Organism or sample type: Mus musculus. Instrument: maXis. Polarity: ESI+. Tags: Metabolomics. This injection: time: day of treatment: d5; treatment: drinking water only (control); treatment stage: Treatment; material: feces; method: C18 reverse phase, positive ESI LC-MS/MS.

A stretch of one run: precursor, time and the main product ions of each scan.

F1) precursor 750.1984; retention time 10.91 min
175.1357 [4]
417.2733 [3]
424.2875 [3]
447.3071 [4]
463.2914 [4]
475.3133 [3]
491.3441 [4]
496.3464 [4]
505.3566 [3]
621.4343 [3]
637.4280 [3]
686.8358 [3]
701.4996 [7]
701.8360 [14]
702.1653 [7]
702.5015 [7]
723.5099 [3]
750.1989 [100]

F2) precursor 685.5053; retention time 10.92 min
117.0945 [76]
175.1381 [66]
313.2080 [46]
380.2564 [57]
389.2661 [82]
409.2795 [94]
429.2956 [47]
438.3010 [97]
447.3088 [100]
467.3235 [69]
467.8250 [43]
496.3471 [94]
505.3541 [79]
525.3647 [60]
563.3928 [64]
621.4401 [72]
679.4816 [95]
682.8203 [55]

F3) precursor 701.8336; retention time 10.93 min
117.0938 [2]
186.1282 [2]
344.2277 [2]
389.2619 [1]
402.2707 [2]
409.2772 [3]
431.2912 [3]
438.2996 [2]
447.3062 [2]
460.3130 [2]
467.3223 [2]
491.3368 [2]
496.3472 [2]
505.3539 [2]
607.4205 [2]
665.4681 [2]
679.4812 [2]
701.8341 [100]

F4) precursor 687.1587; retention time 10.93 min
117.0945 [2]
351.2377 [2]
380.2587 [2]
389.2652 [3]
409.2807 [2]
409.7809 [2]
438.3029 [3]
438.7999 [2]
447.3061 [3]
467.3239 [3]
496.3441 [2]
505.3528 [3]
525.3669 [2]
563.3945 [2]
621.4379 [2]
679.4833 [4]
685.4742 [2]
687.1590 [100]

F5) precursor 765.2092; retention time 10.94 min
175.1391 [3]
381.2506 [4]
409.7766 [3]
438.3018 [3]
439.2882 [3]
446.2940 [3]
447.3050 [4]
468.3213 [3]
497.3352 [3]
504.3381 [2]
554.3859 [3]
621.4311 [4]
687.1528 [3]
701.4968 [3]
701.8295 [3]
716.1799 [3]
717.1662 [3]
765.2079 [100]

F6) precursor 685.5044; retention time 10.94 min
175.1387 [38]
186.1302 [44]
331.2182 [49]
380.2566 [61]
389.2650 [61]
409.2806 [54]
438.3017 [100]
447.3087 [60]
467.3238 [68]
467.8239 [48]
496.8463 [54]
505.3537 [50]
506.3508 [48]
525.3663 [43]
563.3939 [47]
621.4402 [68]
679.4797 [59]
682.4825 [44]

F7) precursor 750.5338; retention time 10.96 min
388.2526 [3]
389.2632 [2]
417.2780 [3]
438.3005 [3]
446.2984 [3]
447.3047 [2]
463.3009 [2]
467.3231 [3]
475.3160 [3]
504.3432 [4]
533.3605 [2]
687.1589 [3]
695.4748 [3]
701.4980 [4]
701.8319 [3]
702.1728 [4]
702.8340 [2]
750.5323 [100]

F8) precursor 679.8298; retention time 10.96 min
117.0952 [40]
175.1371 [37]
322.2146 [30]
351.2426 [28]
380.2575 [49]
380.7578 [27]
389.2622 [61]
409.2797 [70]
409.7806 [48]
438.3027 [76]
438.8007 [32]
447.3089 [100]
467.3213 [59]
496.3420 [44]
496.8512 [38]
505.3467 [48]
525.3680 [31]
621.4324 [30]

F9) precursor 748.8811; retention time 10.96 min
117.0936 [24]
175.1378 [25]
395.2619 [28]
409.7798 [36]
431.2992 [30]
438.3006 [25]
446.2986 [28]
467.3210 [39]
475.3218 [33]
475.8316 [25]
505.3487 [31]
579.3906 [26]
679.4785 [23]
701.4990 [91]
701.8273 [100]
702.1685 [79]
702.5079 [34]
737.5247 [24]

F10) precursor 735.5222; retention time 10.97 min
233.1798 [5]
366.2402 [5]
409.2753 [5]
419.2799 [6]
424.7877 [5]
447.3075 [7]
477.3235 [5]
482.3319 [5]
482.8363 [6]
511.3596 [5]
535.3572 [5]
679.4830 [5]
687.1565 [23]
687.4902 [22]
687.8264 [9]
688.1665 [7]
716.1768 [5]
735.5236 [100]

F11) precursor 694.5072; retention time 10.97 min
175.1381 [61]
373.2539 [100]
389.2686 [70]
402.2690 [47]
409.2771 [61]
431.2895 [65]
431.7951 [49]
433.2888 [63]
438.8019 [56]
447.3134 [67]
460.3135 [39]
467.3258 [39]
491.3324 [65]
496.3452 [42]
496.8453 [48]
563.3932 [52]
603.4197 [39]
679.4778 [44]

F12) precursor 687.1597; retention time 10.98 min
313.2090 [1]
380.2599 [2]
389.2648 [3]
409.2798 [2]
409.7836 [1]
438.3040 [3]
438.8007 [2]
447.3083 [3]
467.3256 [2]
467.8252 [2]
496.3455 [2]
505.3506 [2]
525.3661 [1]
525.8682 [1]
563.3923 [3]
621.4377 [3]
679.4819 [2]
687.1599 [100]

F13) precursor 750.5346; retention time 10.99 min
117.0933 [2]
342.2295 [2]
388.2568 [2]
389.2621 [3]
409.2792 [3]
417.2751 [3]
438.2995 [4]
447.3094 [3]
475.3181 [3]
496.3445 [2]
504.3436 [3]
505.3541 [2]
621.4396 [2]
686.8188 [2]
701.8336 [3]
702.1664 [3]
702.5004 [3]
750.5345 [100]

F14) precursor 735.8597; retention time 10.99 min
351.2334 [3]
366.2426 [3]
389.2691 [4]
395.2609 [3]
409.2791 [3]
419.2724 [3]
424.2835 [5]
438.2997 [4]
453.3096 [3]
482.3343 [3]
482.8344 [4]
598.9118 [3]
686.8224 [10]
687.1530 [11]
687.4933 [8]
687.8268 [6]
709.5016 [3]
735.8588 [100]

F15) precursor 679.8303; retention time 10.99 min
175.1394 [48]
186.1294 [46]
313.2083 [38]
380.2608 [39]
389.2641 [76]
409.2799 [94]
409.7804 [36]
410.2840 [38]
438.2991 [100]
438.8026 [37]
447.3087 [64]
467.3228 [60]
467.8246 [50]
496.3436 [55]
496.8431 [46]
505.3556 [46]
525.3685 [62]
563.3958 [57]

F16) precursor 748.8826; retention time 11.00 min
186.1292 [69]
389.2600 [41]
417.2865 [55]
424.2816 [48]
438.8006 [47]
446.3019 [39]
447.3061 [56]
463.3023 [46]
475.3221 [59]
525.3708 [41]
533.3643 [43]
562.3953 [44]
679.4775 [62]
701.4938 [100]
701.8323 [84]
702.1711 [56]
737.5197 [81]
745.8559 [45]

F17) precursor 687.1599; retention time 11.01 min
117.0949 [1]
175.1400 [2]
186.1305 [2]
351.2381 [1]
380.2571 [1]
389.2635 [2]
409.2776 [3]
409.7814 [2]
438.3030 [3]
438.8048 [2]
447.3092 [3]
467.3231 [3]
496.3455 [3]
505.3537 [2]
563.3928 [2]
621.4404 [2]
679.4839 [4]
687.1608 [100]

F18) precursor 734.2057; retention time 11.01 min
389.2667 [18]
395.2658 [15]
409.2806 [13]
424.7903 [14]
447.3065 [12]
453.3129 [23]
467.3214 [14]
482.3330 [18]
496.3412 [16]
540.3716 [18]
598.4183 [11]
607.4256 [11]
679.4832 [15]
686.8221 [45]
687.1592 [100]
687.4908 [53]
687.8271 [33]
709.4981 [15]

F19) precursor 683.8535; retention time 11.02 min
117.0953 [38]
157.1094 [40]
371.2537 [40]
380.2578 [59]
389.2647 [67]
409.2798 [65]
438.3022 [99]
438.8014 [58]
447.3093 [100]
467.3228 [84]
467.8263 [39]
496.3475 [55]
505.3539 [69]
525.3655 [46]
525.8707 [39]
563.3935 [47]
621.4397 [56]
679.4846 [76]

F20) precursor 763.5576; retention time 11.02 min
177.1179 [25]
381.2460 [37]
410.2790 [26]
438.2963 [24]
467.3039 [26]
468.3144 [31]
497.3370 [25]
524.8534 [26]
555.3906 [30]
565.3695 [24]
583.4061 [25]
681.4555 [26]
686.8232 [30]
687.1617 [100]
687.4914 [39]
687.8222 [36]
737.5421 [24]
738.5303 [27]

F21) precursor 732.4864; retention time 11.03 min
115.0780 [16]
117.0944 [19]
175.1403 [17]
366.2431 [21]
389.2617 [25]
409.2802 [27]
419.2752 [18]
424.2887 [17]
424.7852 [16]
447.3076 [19]
477.3202 [16]
482.3275 [38]
621.4390 [18]
679.4849 [17]
686.8218 [75]
687.1589 [100]
687.4937 [44]
687.8276 [45]

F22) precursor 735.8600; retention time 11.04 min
366.2488 [2]
380.2591 [2]
389.2643 [2]
395.2654 [2]
409.2819 [3]
419.2726 [3]
424.2860 [2]
438.2987 [3]
447.3099 [3]
453.3105 [2]
453.8083 [2]
467.3287 [3]
511.3516 [3]
686.8223 [3]
687.1608 [8]
687.4919 [7]
687.8293 [2]
735.8599 [100]

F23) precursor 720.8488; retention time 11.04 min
99.0851 [4]
117.0945 [9]
157.1280 [6]
175.1400 [8]
351.2336 [5]
373.2455 [8]
409.7857 [4]
431.2936 [4]
447.3093 [4]
451.3148 [4]
460.3140 [5]
495.3544 [4]
519.8685 [4]
525.3770 [7]
701.4999 [5]
701.8415 [5]
717.1722 [5]
720.8488 [100]

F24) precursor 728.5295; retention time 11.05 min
117.0951 [31]
215.1565 [23]
273.1978 [35]
371.2488 [26]
389.2617 [28]
409.2815 [31]
424.2811 [25]
447.3105 [36]
460.8425 [24]
482.3281 [40]
482.8443 [26]
540.3752 [29]
569.4146 [31]
569.9024 [29]
656.9576 [26]
686.8232 [100]
687.1622 [92]
687.5002 [58]

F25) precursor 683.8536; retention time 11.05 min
117.0950 [40]
313.2100 [41]
351.2382 [48]
371.2535 [43]
380.2578 [56]
380.7591 [45]
389.2641 [60]
409.2806 [60]
409.7832 [39]
438.3010 [78]
447.3090 [100]
467.3255 [68]
496.3443 [36]
505.3526 [65]
525.8701 [36]
563.3960 [71]
621.4383 [64]
679.4853 [70]

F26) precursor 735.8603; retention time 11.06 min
117.0940 [3]
172.1126 [2]
389.2676 [3]
395.2633 [2]
409.2782 [2]
424.2879 [2]
438.3043 [3]
453.3065 [5]
482.8281 [2]
511.3485 [2]
540.3736 [2]
554.3942 [2]
686.8253 [2]
687.1558 [5]
687.4944 [4]
687.8282 [3]
688.1584 [3]
735.8606 [100]

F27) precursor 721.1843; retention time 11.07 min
99.0844 [3]
108.0890 [2]
371.2557 [3]
380.7624 [2]
402.2700 [2]
409.2787 [3]
409.7827 [2]
433.2924 [2]
438.8056 [4]
460.3178 [3]
467.3217 [3]
489.3388 [3]
496.3440 [2]
665.4832 [2]
679.4912 [2]
701.4993 [4]
718.9905 [3]
721.1843 [100]

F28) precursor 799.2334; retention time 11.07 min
133.0883 [6]
380.7572 [6]
403.2610 [7]
409.2693 [5]
467.3236 [6]
467.8259 [8]
490.3369 [6]
505.3508 [5]
547.3927 [5]
548.3752 [5]
686.8209 [8]
687.1616 [13]
687.4970 [8]
720.8353 [6]
750.1973 [12]
750.5381 [7]
750.8640 [11]
799.2346 [100]

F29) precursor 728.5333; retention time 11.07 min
175.1379 [22]
361.2315 [29]
366.7424 [21]
395.2655 [27]
409.2789 [32]
419.2706 [24]
424.2917 [26]
424.7811 [25]
447.3130 [26]
496.8446 [21]
505.3543 [24]
554.3902 [23]
621.4338 [24]
686.8292 [100]
687.1625 [59]
687.4946 [37]
687.8392 [23]
706.1704 [26]

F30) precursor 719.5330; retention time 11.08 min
99.0835 [44]
117.0948 [69]
175.1387 [45]
179.1257 [41]
373.2464 [45]
375.2494 [52]
402.7747 [43]
409.7877 [41]
431.2974 [55]
431.7959 [87]
433.2929 [100]
447.3062 [49]
467.3230 [53]
489.8425 [45]
525.3600 [49]
547.3871 [48]
563.3913 [41]
621.4357 [42]

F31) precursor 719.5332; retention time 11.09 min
117.0963 [93]
186.1303 [62]
313.2090 [98]
380.2642 [62]
389.2607 [57]
402.2768 [69]
409.2815 [72]
409.7801 [100]
431.2938 [96]
447.3122 [69]
467.8222 [94]
489.3360 [63]
505.3532 [64]
518.3669 [57]
563.3973 [53]
576.4039 [71]
621.4388 [62]
679.4835 [52]

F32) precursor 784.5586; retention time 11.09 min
361.2349 [5]
373.2554 [5]
424.2954 [10]
446.2965 [5]
453.3098 [6]
518.3683 [7]
540.3868 [5]
621.4499 [5]
679.4868 [5]
686.8202 [9]
687.1650 [7]
687.4905 [9]
721.5070 [5]
735.5255 [7]
735.8596 [10]
736.1943 [10]
736.5267 [7]
784.5610 [100]

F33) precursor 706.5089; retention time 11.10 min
117.0946 [7]
175.1367 [7]
371.2502 [7]
380.2534 [6]
389.2681 [6]
408.2742 [5]
409.7747 [18]
438.8179 [6]
447.3011 [8]
496.3436 [6]
503.3342 [6]
679.4868 [10]
686.8242 [18]
687.1586 [23]
687.4939 [9]
687.8192 [8]
688.1717 [6]
706.5084 [100]

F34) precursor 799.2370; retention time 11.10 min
373.2410 [5]
389.2717 [6]
409.7780 [5]
438.2881 [5]
446.2942 [5]
496.3439 [7]
583.4235 [5]
606.9111 [5]
686.8344 [6]
687.1611 [8]
701.4977 [5]
721.5211 [9]
735.8470 [5]
750.1962 [5]
750.8653 [7]
753.5072 [6]
795.5874 [6]
799.2338 [100]

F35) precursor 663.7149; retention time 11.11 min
192.8026 [18]
195.1200 [19]
335.2284 [21]
375.2474 [22]
389.2546 [30]
402.2751 [25]
402.7537 [18]
447.3082 [24]
450.9668 [21]
475.3014 [20]
497.3458 [18]
509.0159 [18]
553.3632 [18]
563.3926 [20]
577.8942 [19]
633.4959 [21]
638.4492 [18]
663.7112 [100]

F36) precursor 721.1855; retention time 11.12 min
351.2350 [2]
373.2542 [2]
380.2596 [3]
389.2656 [3]
409.2799 [2]
431.2958 [2]
433.2933 [2]
438.3076 [3]
438.8051 [2]
447.3088 [2]
460.3181 [2]
489.3311 [2]
496.8499 [2]
518.3600 [2]
525.3690 [2]
563.4052 [2]
679.4847 [2]
721.1868 [100]

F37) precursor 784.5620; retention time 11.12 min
117.0945 [7]
247.8432 [4]
313.2147 [4]
381.2441 [5]
410.7729 [4]
417.2745 [6]
453.3003 [4]
468.3171 [5]
496.3416 [4]
497.8397 [4]
526.3593 [4]
687.1608 [4]
735.5322 [10]
735.8646 [9]
736.1967 [8]
736.5243 [5]
737.5327 [7]
784.5604 [100]

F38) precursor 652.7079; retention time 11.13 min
209.1542 [20]
338.2155 [18]
352.7186 [18]
366.2459 [24]
387.2546 [20]
396.2608 [20]
426.9491 [18]
439.8031 [18]
452.2980 [19]
467.3312 [26]
481.3043 [20]
482.3409 [20]
497.3477 [23]
513.3537 [30]
634.5876 [28]
635.5045 [18]
638.0981 [18]
652.7091 [100]

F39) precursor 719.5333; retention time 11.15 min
117.0954 [92]
375.2518 [57]
380.2596 [90]
389.2672 [78]
402.2752 [83]
402.7777 [54]
431.2948 [100]
438.3008 [80]
447.3091 [100]
460.3139 [66]
467.3250 [84]
489.3378 [89]
489.8419 [60]
491.3363 [62]
505.3544 [72]
547.3781 [74]
547.8763 [58]
621.4335 [88]

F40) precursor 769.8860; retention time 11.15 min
87.0484 [5]
89.0594 [5]
117.0957 [5]
175.1405 [5]
208.1405 [5]
255.1615 [5]
390.2583 [4]
424.7831 [4]
446.2956 [9]
447.3069 [5]
475.3195 [7]
591.9086 [6]
679.4949 [5]
720.8467 [10]
721.1842 [13]
721.5189 [12]
721.8452 [10]
769.8863 [100]

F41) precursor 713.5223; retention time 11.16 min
373.2492 [56]
380.2599 [80]
389.2669 [85]
431.3013 [61]
431.8035 [50]
433.2944 [59]
438.3040 [74]
447.3128 [47]
489.3366 [51]
505.3549 [60]
518.3674 [50]
525.3762 [53]
525.8696 [72]
607.4257 [63]
665.4750 [48]
711.2440 [54]
711.4999 [100]
711.7563 [54]

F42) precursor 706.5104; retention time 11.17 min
117.0949 [2]
380.2601 [3]
389.2669 [3]
409.2817 [4]
409.7800 [2]
438.3021 [3]
447.3088 [5]
467.3238 [5]
496.3487 [3]
505.3556 [2]
525.3715 [2]
554.3917 [2]
554.8931 [2]
563.3993 [2]
621.4424 [4]
661.4748 [2]
679.4885 [3]
706.5104 [100]

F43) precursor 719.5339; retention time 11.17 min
117.0947 [80]
175.1434 [61]
389.2696 [81]
402.2727 [88]
409.2806 [85]
431.2985 [100]
438.3049 [95]
447.3087 [99]
460.3192 [82]
460.8172 [68]
467.8327 [64]
489.3373 [65]
491.3413 [74]
496.3494 [67]
525.3736 [83]
576.4090 [79]
607.4250 [79]
679.4844 [73]

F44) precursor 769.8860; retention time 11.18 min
165.1054 [3]
237.1665 [3]
361.2351 [3]
389.2662 [4]
402.2724 [3]
409.2807 [4]
431.2911 [3]
467.3351 [3]
475.3230 [3]
563.4052 [3]
621.4462 [4]
706.1774 [3]
706.5148 [4]
720.8483 [9]
721.1912 [11]
721.5193 [10]
721.8510 [8]
769.8855 [100]

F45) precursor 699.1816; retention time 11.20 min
117.0947 [56]
157.1272 [38]
175.1371 [36]
186.1309 [38]
313.2151 [41]
371.2511 [44]
380.2600 [86]
389.2658 [100]
409.2811 [93]
438.3054 [81]
447.3130 [84]
467.3262 [83]
505.3557 [76]
506.3587 [42]
525.8663 [34]
554.3912 [34]
563.3910 [44]
679.4948 [49]

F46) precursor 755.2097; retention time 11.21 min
117.0943 [6]
366.2459 [8]
389.2700 [6]
395.2678 [6]
400.2745 [5]
438.3000 [6]
453.3115 [8]
453.8209 [5]
482.8310 [5]
496.8515 [6]
505.3557 [6]
540.3687 [12]
706.1721 [19]
706.5110 [16]
706.8417 [37]
707.1711 [16]
707.5081 [10]
755.2098 [100]

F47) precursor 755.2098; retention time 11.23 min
115.0821 [5]
117.0955 [6]
351.7373 [6]
389.2672 [6]
395.2838 [5]
409.7887 [5]
453.3078 [6]
482.8286 [8]
496.3529 [8]
511.3518 [10]
547.3764 [5]
569.3960 [5]
706.1737 [15]
706.5079 [30]
706.8417 [33]
707.1791 [10]
707.5138 [12]
755.2108 [100]

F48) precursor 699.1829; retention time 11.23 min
117.0959 [69]
313.2116 [59]
351.2370 [67]
380.2614 [53]
389.2664 [76]
409.2815 [82]
438.3076 [100]
438.8037 [54]
447.3100 [64]
467.3264 [70]
467.8292 [67]
496.3488 [84]
496.8499 [67]
505.3540 [68]
525.3696 [55]
563.3957 [45]
583.9244 [48]
603.4270 [42]

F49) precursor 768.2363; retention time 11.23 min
115.0793 [35]
117.0975 [36]
359.2364 [42]
388.2561 [58]
417.2807 [60]
438.3040 [53]
438.8049 [44]
446.3011 [33]
463.3039 [38]
475.3222 [49]
489.3345 [38]
533.3667 [45]
679.4882 [42]
707.9911 [35]
720.8491 [96]
721.1834 [68]
721.5217 [100]
721.8574 [68]

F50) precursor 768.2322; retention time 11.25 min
117.0948 [22]
157.1261 [19]
158.9720 [19]
165.1028 [19]
389.2640 [32]
431.7979 [24]
438.3162 [22]
446.3014 [38]
466.3087 [19]
467.8200 [22]
504.3468 [23]
539.3541 [20]
598.9200 [19]
706.1891 [19]
720.8482 [59]
721.1840 [100]
721.5184 [48]
721.8542 [22]

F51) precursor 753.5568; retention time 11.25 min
351.2381 [18]
380.2609 [12]
389.2668 [16]
409.2817 [19]
424.2899 [17]
447.3068 [11]
453.3121 [12]
467.3289 [17]
477.3220 [14]
496.3529 [12]
505.3455 [17]
540.3753 [13]
679.4832 [11]
706.1756 [67]
706.5100 [100]
706.8469 [71]
707.1758 [43]
707.5179 [16]

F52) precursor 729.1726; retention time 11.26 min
117.0947 [6]
174.0872 [6]
228.8278 [6]
663.9821 [6]
700.2408 [6]
700.7426 [6]
706.1730 [69]
706.3088 [7]
706.5093 [100]
706.8455 [79]
707.0356 [9]
707.1785 [36]
707.2854 [7]
707.5141 [21]
725.5248 [8]
725.9003 [11]
726.1834 [18]
727.4319 [6]

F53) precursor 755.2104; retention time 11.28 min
99.0843 [3]
147.1067 [2]
157.1077 [3]
157.1302 [4]
313.2109 [3]
331.2206 [2]
351.2350 [3]
366.2452 [2]
460.3198 [3]
467.3242 [3]
467.8287 [5]
477.3230 [3]
525.3696 [2]
706.1734 [3]
706.5073 [13]
706.8437 [9]
707.1721 [6]
755.2100 [100]

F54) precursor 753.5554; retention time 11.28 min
172.1112 [13]
186.1331 [14]
380.2617 [15]
395.2630 [15]
424.7870 [14]
438.3033 [16]
438.8074 [15]
453.3116 [24]
467.3238 [28]
535.3608 [14]
651.4510 [13]
679.4959 [13]
706.1761 [86]
706.5088 [100]
706.8411 [56]
707.1764 [38]
707.5089 [18]
737.5321 [15]

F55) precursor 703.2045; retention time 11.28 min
117.0955 [43]
186.1308 [55]
342.2337 [42]
371.2543 [43]
380.2592 [100]
389.2657 [70]
409.2812 [89]
438.3025 [91]
438.8066 [44]
447.3102 [93]
467.3238 [73]
467.8284 [59]
496.3483 [58]
496.8511 [39]
505.3547 [75]
554.3904 [39]
563.3979 [61]
679.4866 [82]

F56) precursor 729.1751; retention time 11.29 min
262.1367 [8]
311.1903 [7]
373.2474 [9]
389.2707 [7]
404.7473 [7]
669.9786 [8]
706.0815 [7]
706.1725 [83]
706.5078 [100]
706.8428 [60]
707.1219 [10]
707.1752 [47]
707.5102 [33]
711.5084 [7]
725.8559 [10]
726.1868 [33]
726.5013 [17]
726.8715 [10]

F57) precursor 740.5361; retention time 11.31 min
99.0839 [5]
115.0795 [4]
402.2791 [5]
438.8111 [6]
447.3146 [8]
460.8128 [4]
467.3254 [4]
489.8443 [7]
547.3812 [4]
547.8824 [4]
553.3763 [4]
563.4017 [6]
576.4075 [6]
720.8516 [5]
721.1926 [9]
721.5087 [5]
737.5342 [4]
740.5348 [100]

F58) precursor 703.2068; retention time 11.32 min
331.2244 [46]
351.2384 [46]
380.2588 [49]
389.2664 [92]
409.2836 [83]
409.7855 [45]
438.3052 [100]
438.8098 [76]
447.3128 [83]
467.3302 [98]
467.8276 [55]
496.3483 [87]
505.3536 [91]
525.3699 [59]
554.3928 [54]
621.4393 [61]
679.4854 [91]
700.2408 [51]

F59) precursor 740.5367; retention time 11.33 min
175.1409 [4]
197.1237 [4]
215.1541 [4]
313.2067 [3]
351.7349 [3]
373.2484 [5]
402.2783 [3]
409.2819 [4]
431.2985 [5]
447.3084 [3]
460.3241 [6]
489.3415 [4]
547.3842 [5]
576.4070 [3]
679.4841 [5]
721.1797 [3]
737.5195 [5]
740.5370 [100]

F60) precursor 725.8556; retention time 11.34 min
166.1000 [15]
233.1815 [12]
351.2370 [13]
380.2616 [13]
409.2809 [13]
409.7812 [12]
438.3065 [16]
467.3249 [14]
525.3792 [13]
679.4963 [14]
706.1735 [72]
706.5085 [65]
706.8445 [49]
707.1876 [25]
721.8508 [14]
722.1917 [21]
722.5301 [20]
725.8616 [100]

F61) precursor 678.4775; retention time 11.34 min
137.1188 [65]
157.1264 [62]
307.6943 [62]
327.2422 [64]
424.7845 [71]
426.3060 [63]
433.7885 [65]
453.8073 [100]
477.3360 [67]
494.6649 [66]
504.8956 [62]
511.8447 [87]
526.8558 [98]
582.3994 [61]
621.4278 [83]
624.4346 [66]
649.4421 [85]
678.4794 [93]

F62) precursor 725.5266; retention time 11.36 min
233.1835 [10]
380.2610 [10]
380.7614 [9]
389.2696 [10]
409.2787 [9]
447.3094 [13]
467.3272 [8]
496.3485 [9]
505.3532 [8]
525.3738 [10]
554.9054 [9]
621.4327 [8]
680.4958 [8]
706.1783 [26]
706.5069 [24]
706.8475 [14]
721.8471 [9]
725.5254 [100]

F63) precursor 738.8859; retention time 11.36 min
115.0790 [79]
117.0951 [68]
317.2123 [72]
380.2638 [67]
389.2725 [61]
431.2951 [100]
433.2932 [81]
438.3081 [64]
447.3100 [99]
460.3222 [81]
467.3250 [88]
467.8263 [66]
496.8497 [64]
505.3586 [92]
525.3678 [84]
621.4406 [62]
665.4758 [58]
679.4918 [82]

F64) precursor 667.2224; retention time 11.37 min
125.0296 [18]
324.8975 [16]
332.2197 [16]
357.1850 [16]
366.7463 [26]
396.7581 [16]
416.8735 [18]
435.6503 [17]
453.3008 [16]
482.3386 [20]
498.1914 [16]
555.3933 [18]
560.9213 [22]
598.9384 [20]
625.3947 [16]
650.5808 [16]
660.9509 [17]
667.2222 [100]

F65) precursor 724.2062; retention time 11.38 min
175.1440 [37]
331.2231 [43]
380.2644 [25]
389.2634 [45]
409.2865 [40]
429.2992 [28]
438.3053 [47]
467.3284 [32]
496.3547 [42]
505.3568 [26]
525.3832 [26]
562.3862 [30]
621.4462 [45]
679.4866 [28]
720.8528 [43]
721.1910 [100]
721.5291 [49]
721.8568 [56]

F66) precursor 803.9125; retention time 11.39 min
175.1406 [5]
282.1931 [4]
314.2149 [5]
380.2533 [6]
410.2873 [9]
431.7995 [6]
439.2950 [5]
439.7926 [7]
460.8168 [5]
497.3455 [5]
506.3667 [5]
511.3552 [7]
554.3926 [6]
740.1902 [6]
754.8719 [17]
755.2206 [10]
755.5484 [8]
803.9087 [100]

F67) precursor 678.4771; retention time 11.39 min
133.0937 [28]
166.0950 [18]
258.0213 [18]
306.8477 [16]
375.2330 [19]
389.2578 [24]
395.9425 [18]
437.2531 [19]
460.3130 [36]
460.8168 [17]
489.3313 [16]
504.3423 [17]
512.1675 [16]
525.3572 [17]
585.4088 [16]
621.4244 [18]
663.9488 [17]
678.4847 [100]

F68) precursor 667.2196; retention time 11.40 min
110.0384 [8]
173.1043 [9]
177.1175 [8]
313.1868 [8]
389.2619 [10]
402.2851 [8]
402.7877 [9]
402.9513 [8]
437.3653 [9]
453.8445 [11]
489.3384 [12]
540.3893 [9]
547.3963 [8]
569.4158 [15]
577.3887 [8]
599.9308 [9]
606.4294 [9]
667.2213 [100]

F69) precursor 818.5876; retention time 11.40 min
99.0889 [16]
100.0928 [18]
158.1073 [18]
374.2452 [16]
380.2619 [16]
517.8747 [17]
519.3461 [31]
519.8389 [30]
577.3905 [24]
635.9453 [27]
661.9576 [16]
706.1797 [21]
706.5177 [22]
725.5115 [22]
725.5323 [23]
726.2031 [23]
774.2084 [17]
818.5872 [100]

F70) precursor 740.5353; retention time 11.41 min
117.0968 [3]
351.2403 [2]
373.2517 [2]
380.2563 [2]
409.2848 [2]
409.7791 [2]
431.2983 [2]
438.3039 [2]
460.3147 [3]
467.3246 [3]
489.3439 [3]
497.3538 [2]
518.8683 [2]
547.3823 [2]
679.4903 [2]
723.5135 [3]
737.5268 [3]
740.5353 [100]

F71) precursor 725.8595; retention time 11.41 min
157.1120 [3]
186.1323 [3]
380.2622 [4]
389.2697 [3]
409.2823 [2]
409.7815 [2]
438.3026 [6]
438.8096 [3]
447.3074 [4]
467.8277 [2]
496.3489 [3]
505.3532 [3]
525.3677 [3]
525.8699 [2]
554.3892 [2]
679.4882 [3]
706.8430 [2]
725.8596 [100]

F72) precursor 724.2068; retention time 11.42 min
186.1301 [43]
322.2120 [36]
351.2356 [38]
380.2620 [54]
389.2635 [53]
409.2870 [47]
409.7884 [38]
438.3053 [97]
438.8080 [46]
447.3114 [100]
467.3239 [78]
467.8306 [47]
496.3507 [43]
525.3655 [51]
554.3912 [42]
563.3958 [49]
679.4884 [53]
721.1851 [67]

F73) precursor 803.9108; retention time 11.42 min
89.0633 [6]
117.0944 [6]
381.2541 [6]
409.2843 [7]
431.3016 [9]
525.3647 [6]
532.8692 [6]
545.3829 [6]
706.1885 [6]
725.5220 [9]
740.1953 [9]
754.8803 [7]
755.1974 [14]
755.2360 [9]
755.8686 [6]
761.5417 [6]
795.5690 [6]
803.9114 [100]

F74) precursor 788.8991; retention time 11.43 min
117.0942 [8]
233.1849 [12]
366.7376 [7]
388.7623 [9]
409.2883 [13]
438.3031 [9]
446.2917 [11]
504.8477 [7]
525.3788 [7]
554.8896 [8]
591.4192 [8]
679.4923 [8]
740.1981 [26]
740.5328 [35]
740.8696 [23]
741.2056 [12]
741.5302 [8]
788.9004 [100]
